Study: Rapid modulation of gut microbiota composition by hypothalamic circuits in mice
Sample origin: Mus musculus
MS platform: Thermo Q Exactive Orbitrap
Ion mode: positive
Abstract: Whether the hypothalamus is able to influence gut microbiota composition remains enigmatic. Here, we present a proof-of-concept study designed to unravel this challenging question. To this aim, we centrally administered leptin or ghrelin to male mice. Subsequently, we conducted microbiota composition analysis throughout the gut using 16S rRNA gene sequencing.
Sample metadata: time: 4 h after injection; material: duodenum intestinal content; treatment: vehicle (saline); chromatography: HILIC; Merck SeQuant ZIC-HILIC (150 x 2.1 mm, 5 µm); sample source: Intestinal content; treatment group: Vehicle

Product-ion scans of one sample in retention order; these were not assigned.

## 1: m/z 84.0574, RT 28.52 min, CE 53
data = [(56.0499,100),(55.8786,26),(52.8686,30)]

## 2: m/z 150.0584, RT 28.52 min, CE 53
data = [(133.0325,29),(104.0529,52),(84.9019,13),(74.0236,16),(61.0110,83),(56.0499,100)]

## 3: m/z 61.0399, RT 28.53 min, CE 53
data = [(61.0400,100),(55.8509,9),(55.2649,9)]

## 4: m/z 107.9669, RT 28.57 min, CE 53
data = [(74.0018,22),(72.0809,36),(62.9999,100)]

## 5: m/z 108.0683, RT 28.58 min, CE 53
data = [(92.0020,52),(72.0809,27),(63.0000,100)]

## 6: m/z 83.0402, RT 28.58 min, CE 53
data = [(76.1848,88),(67.2432,95),(63.7899,100),(62.4663,88),(56.9535,96),(54.8715,88),(50.5012,78)]

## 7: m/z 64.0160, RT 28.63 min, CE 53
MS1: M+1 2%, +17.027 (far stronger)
data = [(64.0186,100),(55.0540,44)]

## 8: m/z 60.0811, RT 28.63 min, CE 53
data = [(60.0812,100),(60.0448,14)]

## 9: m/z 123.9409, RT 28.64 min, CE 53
data = [(77.0913,100),(59.0679,42)]

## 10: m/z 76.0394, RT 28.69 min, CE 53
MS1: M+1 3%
data = [(58.0656,100),(56.1748,8)]

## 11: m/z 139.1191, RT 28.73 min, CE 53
data = [(121.0402,46),(93.0449,23),(92.1102,100),(92.0010,21)]

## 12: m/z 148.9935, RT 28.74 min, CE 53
data = [(108.0567,100),(101.8327,72),(86.6989,85),(78.5411,71),(72.2510,83),(64.9752,78),(63.6181,77),(58.3278,68)]

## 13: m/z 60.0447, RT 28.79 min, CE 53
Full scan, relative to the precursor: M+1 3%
data = [(60.0812,100),(60.0447,11)]

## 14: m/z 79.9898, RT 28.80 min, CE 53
data = [(78.4430,100),(74.2171,88)]

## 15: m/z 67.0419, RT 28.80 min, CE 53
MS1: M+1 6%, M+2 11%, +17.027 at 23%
data = [(67.0420,100),(64.1330,99),(60.2130,83),(57.6320,87),(55.4728,87),(55.2566,84),(54.4602,98),(52.7908,95)]

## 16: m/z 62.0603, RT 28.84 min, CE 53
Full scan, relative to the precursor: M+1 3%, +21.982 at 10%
data = [(62.0604,100),(60.3881,8),(54.4284,6)]

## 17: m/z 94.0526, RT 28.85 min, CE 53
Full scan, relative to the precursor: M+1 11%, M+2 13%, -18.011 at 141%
data = [(92.0008,96),(82.8220,66),(69.4410,72),(68.1922,59),(52.0187,100),(50.4492,59)]

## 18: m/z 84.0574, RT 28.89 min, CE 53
data = [(56.0499,100),(53.0026,72)]

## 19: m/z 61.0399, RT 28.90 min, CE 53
data = [(61.0400,100),(53.0165,11),(52.4926,11),(51.2898,11)]

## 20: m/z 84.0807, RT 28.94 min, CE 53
data = [(84.0809,100),(56.0499,40)]

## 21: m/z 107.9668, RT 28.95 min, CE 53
data = [(92.0020,24),(91.0379,18),(83.8792,23),(82.1177,21),(67.0418,24),(62.9998,100)]

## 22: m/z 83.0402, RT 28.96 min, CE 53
data = [(63.8635,100)]

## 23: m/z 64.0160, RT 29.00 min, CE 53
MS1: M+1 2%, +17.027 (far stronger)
data = [(64.0185,100),(52.1927,48)]

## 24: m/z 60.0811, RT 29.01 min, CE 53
data = [(60.0812,100),(60.0448,14)]

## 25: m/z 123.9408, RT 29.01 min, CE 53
data = [(105.8776,16),(83.9275,17),(81.0528,24),(77.0915,100),(59.0681,38)]

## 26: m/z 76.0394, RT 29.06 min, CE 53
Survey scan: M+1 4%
data = [(74.2675,8),(60.3799,8),(58.0655,100)]

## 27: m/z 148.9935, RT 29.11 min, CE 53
data = [(142.8723,28),(120.9439,27),(93.0176,26),(92.0030,100)]

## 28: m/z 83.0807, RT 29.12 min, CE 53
data = [(62.7767,99),(56.2002,100)]

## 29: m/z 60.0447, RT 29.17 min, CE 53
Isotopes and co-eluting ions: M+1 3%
data = [(60.0812,100),(60.0448,15)]

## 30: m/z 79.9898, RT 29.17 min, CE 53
data = [(71.9484,100),(71.9308,97),(68.3088,91),(60.9618,88),(52.7598,82),(51.0860,87),(50.2327,91)]

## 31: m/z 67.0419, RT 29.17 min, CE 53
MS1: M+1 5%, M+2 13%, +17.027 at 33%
data = [(67.0419,100),(54.1355,58)]

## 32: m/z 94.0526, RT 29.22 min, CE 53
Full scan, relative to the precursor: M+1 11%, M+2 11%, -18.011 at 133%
data = [(92.0013,70),(90.0126,58),(61.0409,52),(53.0262,72),(52.0186,100)]

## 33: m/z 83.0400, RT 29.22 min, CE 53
data = [(80.7299,93),(77.0428,97),(66.3453,100),(63.5932,88),(59.5441,86)]

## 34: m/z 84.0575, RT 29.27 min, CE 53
data = [(59.0498,33),(56.0498,100),(53.0026,89)]

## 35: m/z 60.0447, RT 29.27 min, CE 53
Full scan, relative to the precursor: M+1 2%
data = [(55.5226,82),(50.3787,100)]

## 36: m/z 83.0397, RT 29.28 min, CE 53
data = [(73.8328,98),(67.3086,100),(59.4329,98)]

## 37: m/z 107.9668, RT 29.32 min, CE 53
data = [(93.0576,25),(72.0810,29),(62.9998,100)]

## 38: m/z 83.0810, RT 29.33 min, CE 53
data = [(79.4992,95),(69.8210,100),(69.8173,87),(60.6138,98),(59.4690,82),(58.5302,85),(56.8605,84),(56.4312,97),(51.4436,82),(50.6603,89)]

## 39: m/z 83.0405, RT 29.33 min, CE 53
data = [(58.3540,100),(58.3507,95)]

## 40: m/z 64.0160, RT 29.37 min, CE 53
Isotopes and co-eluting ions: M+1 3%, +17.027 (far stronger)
data = [(64.0184,100)]

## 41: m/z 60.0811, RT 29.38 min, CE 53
data = [(60.0812,100),(60.0448,15)]

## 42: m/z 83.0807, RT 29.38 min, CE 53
data = [(76.2436,97),(71.3268,100),(50.3096,81)]

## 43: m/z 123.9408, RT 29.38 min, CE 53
data = [(77.0913,100),(59.0679,33)]

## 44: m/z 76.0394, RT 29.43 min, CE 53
data = [(58.0655,100),(57.9614,10),(57.7890,10),(54.6593,12)]

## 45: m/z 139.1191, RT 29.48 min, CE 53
data = [(121.0396,45),(93.0446,21),(92.1104,100),(92.0039,56)]

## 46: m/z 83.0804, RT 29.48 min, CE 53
data = [(75.2659,100),(66.7990,98),(50.4419,95)]

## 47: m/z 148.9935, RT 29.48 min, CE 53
data = [(124.6547,100),(86.5239,99)]

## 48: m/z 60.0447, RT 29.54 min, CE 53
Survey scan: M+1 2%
data = [(60.0812,100),(60.0448,13)]

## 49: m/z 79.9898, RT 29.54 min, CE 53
data = [(75.7796,98),(72.7939,95),(62.2889,100),(60.3474,94),(54.2759,83)]

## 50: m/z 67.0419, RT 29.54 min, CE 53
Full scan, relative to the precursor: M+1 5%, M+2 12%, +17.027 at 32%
data = [(67.0418,100),(61.0181,74),(58.4305,71),(56.1168,69),(54.3538,66),(50.6619,75)]

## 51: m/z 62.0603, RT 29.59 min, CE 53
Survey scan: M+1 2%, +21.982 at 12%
data = [(62.0604,100),(51.5245,8),(50.9774,8),(50.1069,9)]

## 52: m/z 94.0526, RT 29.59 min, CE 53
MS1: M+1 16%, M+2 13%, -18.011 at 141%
data = [(92.0015,100),(71.9802,67),(61.0020,66)]

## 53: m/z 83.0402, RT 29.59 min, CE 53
data = [(80.7384,100),(76.6780,97),(55.0345,76),(54.8597,76),(53.0415,76)]

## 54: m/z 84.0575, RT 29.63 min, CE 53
data = [(56.0499,100),(53.0025,37)]

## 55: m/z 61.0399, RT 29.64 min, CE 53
data = [(61.0400,100),(58.5816,9),(51.9707,9)]

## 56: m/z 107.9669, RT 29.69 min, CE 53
data = [(72.0810,50),(66.0339,23),(62.9998,100)]

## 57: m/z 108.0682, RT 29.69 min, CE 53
data = [(80.0494,27),(64.0907,24),(62.9999,100),(59.9282,28)]

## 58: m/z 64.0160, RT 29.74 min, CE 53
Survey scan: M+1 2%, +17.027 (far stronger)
data = [(64.0185,100)]

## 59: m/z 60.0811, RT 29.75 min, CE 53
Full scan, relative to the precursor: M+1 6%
data = [(60.0812,100),(60.0448,8)]

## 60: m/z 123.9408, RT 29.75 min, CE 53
data = [(95.0493,29),(77.0915,100),(66.9139,19),(59.0681,23)]
